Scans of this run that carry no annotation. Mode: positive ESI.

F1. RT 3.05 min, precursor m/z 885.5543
strong (>30%): 885.554
weak (<5%): 55.052 97.028 291.228 447.151 631.341 645.327 833.570 882.600

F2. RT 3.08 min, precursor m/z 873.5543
strong (>30%): 873.554
medium (5-30%): 843.083
weak (<5%): 801.338 868.908 869.255

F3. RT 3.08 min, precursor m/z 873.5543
strong (>30%): 873.555
medium (5-30%): 157.124
weak (<5%): 183.062 219.174 556.295 617.293 617.568 675.548 784.557 855.838 869.642

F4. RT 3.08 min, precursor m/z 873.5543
strong (>30%): 631.336 873.557
medium (5-30%): 59.058 87.042 129.053 171.060 219.185 593.347 633.330 758.397 804.599 807.534
weak (<5%): 127.045 288.080 537.242 740.750

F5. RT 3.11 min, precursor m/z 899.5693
strong (>30%): 899.568
weak (<5%): 81.033 145.051 201.075

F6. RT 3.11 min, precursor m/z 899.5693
strong (>30%): 899.568
weak (<5%): 69.034 69.071 632.323 645.349 657.367 893.983

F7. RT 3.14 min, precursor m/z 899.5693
strong (>30%): 899.570
weak (<5%): 73.028 97.028 145.048 645.334 895.072 896.894

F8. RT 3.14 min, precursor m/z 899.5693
strong (>30%): 899.566
weak (<5%): 209.114 238.159 552.346 611.191 645.363 657.330 659.360 737.523 833.513

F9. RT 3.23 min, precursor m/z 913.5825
strong (>30%): 913.584
weak (<5%): 368.881 402.341 643.923 645.363 659.351 734.452

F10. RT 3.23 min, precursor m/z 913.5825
strong (>30%): 913.583
medium (5-30%): 345.239
weak (<5%): 160.036 223.144 234.225 464.332 475.403 529.858 577.359 595.276 645.386 801.537 855.494 857.465 871.681 890.590 908.058 909.818 911.629

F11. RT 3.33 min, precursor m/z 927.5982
strong (>30%): 927.597
medium (5-30%): 900.261
weak (<5%): 133.102 563.395 658.809 765.544 923.534 923.775 925.015

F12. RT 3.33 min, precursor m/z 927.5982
strong (>30%): 927.602
medium (5-30%): 87.041 117.089 175.108 361.719 673.372
weak (<5%): 90.060 223.227 299.290 309.139 361.987 541.370 562.896 641.571 646.344 710.474 771.036 892.693 920.678 925.679

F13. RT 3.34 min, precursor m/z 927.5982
strong (>30%): 927.592
medium (5-30%): 67.013 73.062 87.041 97.100 117.094 266.159 289.166 293.209 301.214 309.279 399.274 471.332 497.303 545.366 659.368 679.460 700.377 742.424 807.529 845.040
weak (<5%): 811.596

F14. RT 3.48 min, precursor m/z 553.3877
strong (>30%): 553.391
medium (5-30%): 313.184
weak (<5%): 308.271 309.278 313.734 314.188 330.334 510.402 522.456 539.376 545.856 551.322

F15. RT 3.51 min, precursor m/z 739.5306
strong (>30%): 739.533
weak (<5%): 286.217 307.264 357.060 374.281 483.306 697.895 736.455

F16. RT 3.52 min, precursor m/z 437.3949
strong (>30%): 437.394
medium (5-30%): 156.168
weak (<5%): 203.069

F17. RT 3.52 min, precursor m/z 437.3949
strong (>30%): 437.395
medium (5-30%): 154.118 289.150 299.166 311.277 409.465

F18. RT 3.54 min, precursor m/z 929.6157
strong (>30%): 929.621
weak (<5%): 59.048 95.082 201.072 257.188 294.702 308.217 323.220 333.183 345.239 405.128 418.284 447.311 457.335 564.340 777.525 795.520 921.639

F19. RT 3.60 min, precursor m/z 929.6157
strong (>30%): 929.615
weak (<5%): 59.049 175.140 337.243 365.105 405.127 665.707 666.518 752.418 858.339 869.979 922.917 923.966 924.204 924.713 927.638

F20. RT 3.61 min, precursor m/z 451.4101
strong (>30%): 451.412
medium (5-30%): 57.033 87.044 119.085 133.084 282.288 395.171
weak (<5%): 117.092 186.093 281.252

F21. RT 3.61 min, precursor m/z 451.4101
strong (>30%): 60.080 172.047
weak (<5%): 95.809

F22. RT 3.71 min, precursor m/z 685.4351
strong (>30%): 685.438
weak (<5%): 685.280

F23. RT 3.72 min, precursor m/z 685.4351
strong (>30%): 685.438
weak (<5%): 442.209

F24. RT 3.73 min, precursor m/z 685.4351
strong (>30%): 685.436
weak (<5%): 685.709 685.813

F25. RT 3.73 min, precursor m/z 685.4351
strong (>30%): 685.437
weak (<5%): 685.604

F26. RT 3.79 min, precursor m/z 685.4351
strong (>30%): 685.442
weak (<5%): 536.878 683.489

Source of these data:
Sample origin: Antarctic bacteria
Acquired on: Agilent QTOF
Preparation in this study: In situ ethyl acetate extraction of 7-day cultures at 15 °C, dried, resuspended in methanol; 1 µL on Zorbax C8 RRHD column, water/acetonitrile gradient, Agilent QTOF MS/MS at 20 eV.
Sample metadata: treatment: untreated control; medium: SCA
Title: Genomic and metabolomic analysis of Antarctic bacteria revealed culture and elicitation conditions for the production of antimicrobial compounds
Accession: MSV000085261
